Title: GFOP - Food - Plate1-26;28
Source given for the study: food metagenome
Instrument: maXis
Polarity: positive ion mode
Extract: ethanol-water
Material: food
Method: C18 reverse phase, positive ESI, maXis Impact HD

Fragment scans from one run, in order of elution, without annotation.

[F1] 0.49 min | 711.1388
++++ (>60%)	367.0633
++ (5-25%)	153.0194 / 349.0564 / 368.0672 / 622.0321
+ (<5%)	365.1028 / 369.0752

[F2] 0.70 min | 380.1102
++++ (>60%)	181.0716 / 203.0547 / 273.0509
+++ (25-60%)	221.0633 / 255.0386
++ (5-25%)	138.0648 / 182.0740 / 219.0178 / 237.0292 / 274.0513
+ (<5%)	163.0599 / 204.0563 / 275.0543

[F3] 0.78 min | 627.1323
++++ (>60%)	624.0354
+++ (25-60%)	139.0388
++ (5-25%)	151.0292 / 163.0396 / 259.0645 / 275.0572 / 303.0481 / 542.0087 / 623.0334 / 623.9603 / 625.0348

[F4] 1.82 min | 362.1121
++++ (>60%)	131.0488
++ (5-25%)	103.0547 / 132.0512 / 163.0768 / 219.0184 / 237.0278
+ (<5%)	85.0283 / 98.9748 / 110.9719 / 128.9862 / 146.9938 / 164.0787 / 201.0014 / 318.0398

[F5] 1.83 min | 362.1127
++++ (>60%)	131.0493
++ (5-25%)	103.0550 / 132.0520 / 163.0762 / 219.0161 / 237.0288
+ (<5%)	85.0296 / 98.9753 / 104.0598 / 146.9986 / 161.0130 / 164.0777 / 170.9966 / 255.0437

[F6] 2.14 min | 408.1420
++++ (>60%)	217.0697 / 232.0721 / 241.0766
+++ (25-60%)	320.1070
++ (5-25%)	144.0374 / 153.0419 / 166.0454 / 175.0500 / 194.0803 / 195.0880 / 204.0623 / 223.0667 / 235.0811 / 287.0652

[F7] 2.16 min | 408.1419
++++ (>60%)	217.0697 / 232.0725 / 241.0767
+++ (25-60%)	320.1068
++ (5-25%)	144.0368 / 153.0420 / 166.0453 / 175.0497 / 194.0797 / 195.0864 / 204.0627 / 223.0667 / 235.0797 / 287.0658

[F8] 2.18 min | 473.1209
++++ (>60%)	315.0607
+++ (25-60%)	84.9599 / 297.0503
++ (5-25%)	102.9700 / 195.0877 / 279.0385 / 283.0650 / 298.0515 / 301.0737 / 316.0628
+ (<5%)	163.0417 / 287.0668 / 295.0323 / 317.0658

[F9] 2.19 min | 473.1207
++++ (>60%)	315.0609
+++ (25-60%)	84.9606 / 297.0507
++ (5-25%)	102.9706 / 163.0382 / 195.0862 / 279.0375 / 298.0545 / 316.0653
+ (<5%)	120.9804 / 196.0903 / 283.0590 / 287.0656 / 295.0307

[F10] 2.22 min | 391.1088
++++ (>60%)	195.0878
++ (5-25%)	138.0657 / 196.0900
+ (<5%)	110.0726 / 139.0704

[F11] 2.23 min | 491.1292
++++ (>60%)	195.0875 / 269.0326
+++ (25-60%)	163.0401 / 313.0252
++ (5-25%)	138.0672 / 196.0907 / 249.0269 / 251.0240 / 267.0217 / 270.0364 / 273.0277 / 285.0319 / 287.0675 / 443.1035

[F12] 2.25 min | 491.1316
++++ (>60%)	195.0871 / 269.0323
+++ (25-60%)	163.0384 / 313.0232
++ (5-25%)	135.0438 / 138.0667 / 164.0445 / 249.0283 / 251.0238 / 267.0332 / 270.0279 / 273.0266 / 315.0633 / 425.0964

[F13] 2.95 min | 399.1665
++++ (>60%)	131.0487
+++ (25-60%)	103.0550
++ (5-25%)	85.0279 / 132.0532 / 148.0525 / 161.0614 / 163.0410 / 163.0768

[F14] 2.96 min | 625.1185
++++ (>60%)	622.0286
++ (5-25%)	139.0390 / 540.0060 / 623.0320
+ (<5%)	181.0501 / 277.0345 / 393.9705 / 413.9753 / 415.9725 / 455.9872 / 475.9942 / 477.9893 / 541.0052 / 558.0173

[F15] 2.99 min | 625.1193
++++ (>60%)	622.0284
++ (5-25%)	540.0060 / 623.0312
+ (<5%)	139.0383 / 277.0341 / 331.9542 / 393.9690 / 413.9784 / 455.9857 / 475.9931 / 477.9894 / 541.0059 / 558.0156

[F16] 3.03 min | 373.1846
++++ (>60%)	373.1851
+++ (25-60%)	195.0869
++ (5-25%)	139.0403 / 163.0368

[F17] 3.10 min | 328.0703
++++ (>60%)	139.0379
++ (5-25%)	178.9966 / 184.0063 / 191.0026 / 197.0135 / 209.0131 / 215.0223 / 227.0217 / 239.0244 / 243.0186 / 245.0362 / 303.0533
+ (<5%)	165.9949

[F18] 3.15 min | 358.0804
++++ (>60%)	147.0440
+++ (25-60%)	119.0493
++ (5-25%)	91.0540 / 143.0008 / 148.0490 / 239.0249 / 249.0269 / 257.0326
+ (<5%)	161.0128 / 170.9967 / 185.0164 / 231.0195 / 275.0394 / 343.0779

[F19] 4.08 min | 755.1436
++++ (>60%)	139.0387
+++ (25-60%)	153.0197 / 365.0681
++ (5-25%)	140.0431 / 147.0425 / 163.0431 / 273.0398 / 285.0336 / 309.0290 / 366.0677 / 367.0764 / 393.0600 / 411.0683 / 435.0868

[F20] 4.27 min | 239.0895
++++ (>60%)	211.0812
+++ (25-60%)	154.0634 / 196.0585
++ (5-25%)	126.0653 / 139.0352 / 169.0724 / 197.0629 / 212.0829

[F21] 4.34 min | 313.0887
++++ (>60%)	156.0767
+++ (25-60%)	108.0455 / 156.0109
++ (5-25%)	92.0503 / 99.0449 / 149.0594 / 154.0618 / 155.0670 / 159.0651 / 173.0569 / 218.0221 / 230.0783 / 245.1015 / 311.0810

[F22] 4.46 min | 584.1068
++++ (>60%)	139.0388
++ (5-25%)	140.0431 / 153.0195 / 261.0376 / 427.1037 / 483.0620 / 484.0623 / 501.0703 / 565.1335 / 566.1398
+ (<5%)	137.0583 / 381.0501 / 387.1515 / 428.1081

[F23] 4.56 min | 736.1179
++++ (>60%)	139.0391
+++ (25-60%)	147.0449 / 601.0959
++ (5-25%)	140.0409 / 153.0175 / 287.0575 / 391.0844 / 465.0540 / 483.0553 / 603.0782 / 617.0522 / 618.0620 / 621.0924 / 635.0720

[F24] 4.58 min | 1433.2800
++++ (>60%)	139.0389 / 579.1130
+++ (25-60%)	379.0809 / 409.0921 / 580.1159
++ (5-25%)	153.0183 / 277.0702 / 283.0591 / 391.0805 / 441.0806 / 529.1108 / 547.1228 / 561.1041 / 717.1444

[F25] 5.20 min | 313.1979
++++ (>60%)	313.1978
++ (5-25%)	271.1510
+ (<5%)	149.0601

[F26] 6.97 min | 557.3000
++++ (>60%)	313.2745
+++ (25-60%)	239.2381
++ (5-25%)	95.0880 / 109.1018 / 123.1183 / 137.1316 / 191.0005 / 240.2402 / 257.2475 / 314.2778 / 331.2834
+ (<5%)	83.0871 / 96.0875 / 165.1652

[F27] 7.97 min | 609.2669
++++ (>60%)	609.2697
++ (5-25%)	520.2466 / 549.2501 / 591.2582
+ (<5%)	519.2462 / 521.2363 / 592.2593

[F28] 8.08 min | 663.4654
++++ (>60%)	663.4645
++ (5-25%)	622.0323

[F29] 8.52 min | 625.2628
++++ (>60%)	622.0294
++ (5-25%)	540.0057 / 623.0320
+ (<5%)	331.9536 / 351.9593 / 393.9710 / 413.9765 / 415.9719 / 455.9873 / 475.9913 / 477.9866 / 541.0088 / 558.0141 / 625.2649

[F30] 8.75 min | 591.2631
++++ (>60%)	591.2614
++ (5-25%)	531.2404 / 532.2409
+ (<5%)	487.2522 / 518.2316 / 533.2593

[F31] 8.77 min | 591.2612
++++ (>60%)	591.2597
++ (5-25%)	531.2399 / 532.2435 / 533.2540 / 534.2602
+ (<5%)	460.2198 / 461.2277 / 473.2336 / 487.2500 / 488.2505 / 505.2326 / 518.2242 / 519.2514 / 589.2463

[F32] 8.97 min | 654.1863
++++ (>60%)	594.1687
+++ (25-60%)	595.1704 / 596.1667
++ (5-25%)	494.1526 / 496.1670 / 539.2510 / 597.1722
+ (<5%)	195.0861 / 521.1337 / 523.1600 / 594.0552

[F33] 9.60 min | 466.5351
++++ (>60%)	466.5352
+ (<5%)	242.2769 / 464.5220

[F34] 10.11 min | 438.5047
++++ (>60%)	438.5046

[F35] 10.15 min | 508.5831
++++ (>60%)	508.5828

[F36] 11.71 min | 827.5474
++++ (>60%)	549.2495
+++ (25-60%)	550.2535 / 827.5464
++ (5-25%)	548.2406 / 551.2565
+ (<5%)	521.2568 / 522.2615 / 547.2315 / 550.1577 / 799.5463 / 800.5568

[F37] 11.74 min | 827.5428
++++ (>60%)	549.2494
+++ (25-60%)	550.2517 / 827.5474
++ (5-25%)	521.2557 / 548.2418 / 551.2539 / 799.5489
+ (<5%)	522.2603 / 552.2637 / 800.5648

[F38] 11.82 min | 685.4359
++++ (>60%)	685.4356

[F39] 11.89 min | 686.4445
++++ (>60%)	686.4492
++ (5-25%)	671.1215 / 671.4416
+ (<5%)	683.4376

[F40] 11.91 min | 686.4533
++++ (>60%)	686.4482
++ (5-25%)	671.1182
+ (<5%)	475.2845 / 649.4186 / 670.7760 / 671.4490 / 684.4305

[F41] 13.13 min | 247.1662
++++ (>60%)	124.0861
+++ (25-60%)	148.0878
++ (5-25%)	107.0614 / 125.0893 / 165.1131
